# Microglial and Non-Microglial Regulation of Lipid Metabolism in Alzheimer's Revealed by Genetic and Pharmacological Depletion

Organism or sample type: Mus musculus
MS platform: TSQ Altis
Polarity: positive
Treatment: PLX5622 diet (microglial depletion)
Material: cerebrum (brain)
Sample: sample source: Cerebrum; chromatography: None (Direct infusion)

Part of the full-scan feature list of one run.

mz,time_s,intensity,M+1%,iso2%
953.2,380,2.4e5,-,-
626.5,380,1.8e5,-,-
887.2,381,2.7e5,-,-
987.0,381,2.6e5,-,-
685.9,381,2.3e5,-,-
988.2,382,2.9e5,-,-
663.1,382,2.6e5,-,-
659.0,382,2.6e5,-,-
641.1,382,2.5e5,-,-
956.0,382,2.5e5,-,-
650.2,382,2.0e5,-,-
640.1,382,1.8e5,-,-
610.9,382,2.0e5,-,-
921.9,383,3.0e5,-,-
851.3,383,3.0e5,-,-
967.5,383,2.7e5,-,-
962.7,383,2.7e5,-,-
660.1,383,2.3e5,-,-
626.0,383,2.1e5,-,-
964.2,384,2.9e5,-,-
601.9,384,2.5e5,-,-
611.5,384,2.5e5,-,-
665.2,384,2.1e5,-,-
884.2,385,2.9e5,-,-
940.9,385,2.7e5,-,-
983.1,385,2.5e5,-,-
878.1,385,2.5e5,-,-
977.8,385,2.1e5,-,-
952.7,386,2.7e5,-,-
657.1,386,2.6e5,-,-
919.1,386,2.4e5,-,-
960.9,386,2.8e5,-,-
968.3,386,2.8e5,-,-
953.7,386,2.7e5,-,-
656.1,386,2.2e5,-,-
943.7,387,3.0e5,-,-
929.1,387,2.9e5,-,-
927.0,387,2.6e5,-,-
992.8,387,2.5e5,-,-
889.7,388,3.0e5,-,-
946.9,388,2.6e5,-,-
609.1,388,2.5e5,-,-
642.0,388,2.2e5,-,-
965.5,389,2.9e5,-,-
959.0,389,2.8e5,-,-
903.4,389,2.8e5,-,-
638.4,389,2.6e5,-,-
992.3,389,2.4e5,-,-
627.0,389,2.3e5,-,-
950.3,389,2.0e5,-,-
939.7,390,2.9e5,-,-
979.5,390,2.8e5,98,-
909.1,390,2.9e5,-,-
997.3,390,2.7e5,-,-
670.9,390,2.5e5,-,-
963.1,390,2.5e5,-,-
665.5,390,2.2e5,-,-
643.8,390,2.2e5,-,-
880.9,391,3.0e5,-,-
668.2,391,2.8e5,-,-
978.1,391,2.7e5,-,-
886.9,391,2.6e5,-,-
907.1,391,2.4e5,-,-
969.4,392,3.0e5,-,-
635.0,392,2.9e5,-,-
974.3,392,2.8e5,-,-
649.3,392,2.7e5,-,-
968.6,392,2.6e5,-,-
956.9,392,2.5e5,-,-
905.0,393,2.8e5,-,-
910.9,393,2.8e5,-,-
678.8,393,2.2e5,-,-
954.2,393,2.2e5,-,-
663.4,394,2.9e5,63,-
949.8,394,2.7e5,-,-
884.2,394,2.7e5,-,-
654.8,394,2.3e5,-,-
896.0,394,2.2e5,-,-
702.3,394,1.8e5,-,-
660.9,394,1.6e5,-,-
999.0,394,2.7e5,-,-
618.1,394,2.6e5,-,-
611.0,395,2.5e5,-,-
947.1,396,2.5e5,-,-
995.2,396,2.3e5,-,-
684.8,396,2.3e5,-,-
935.2,396,2.1e5,-,-
665.0,396,2.0e5,-,-
661.9,396,2.0e5,-,-
659.4,397,2.9e5,-,-
951.9,397,2.8e5,-,-
976.4,397,2.5e5,-,-
946.0,397,2.5e5,-,-
622.1,397,2.4e5,-,-
649.7,397,2.4e5,-,-
973.8,397,1.9e5,-,-
908.6,398,3.0e5,-,-
975.1,398,2.8e5,-,-
948.5,398,2.3e5,-,-
921.5,398,2.8e5,-,-
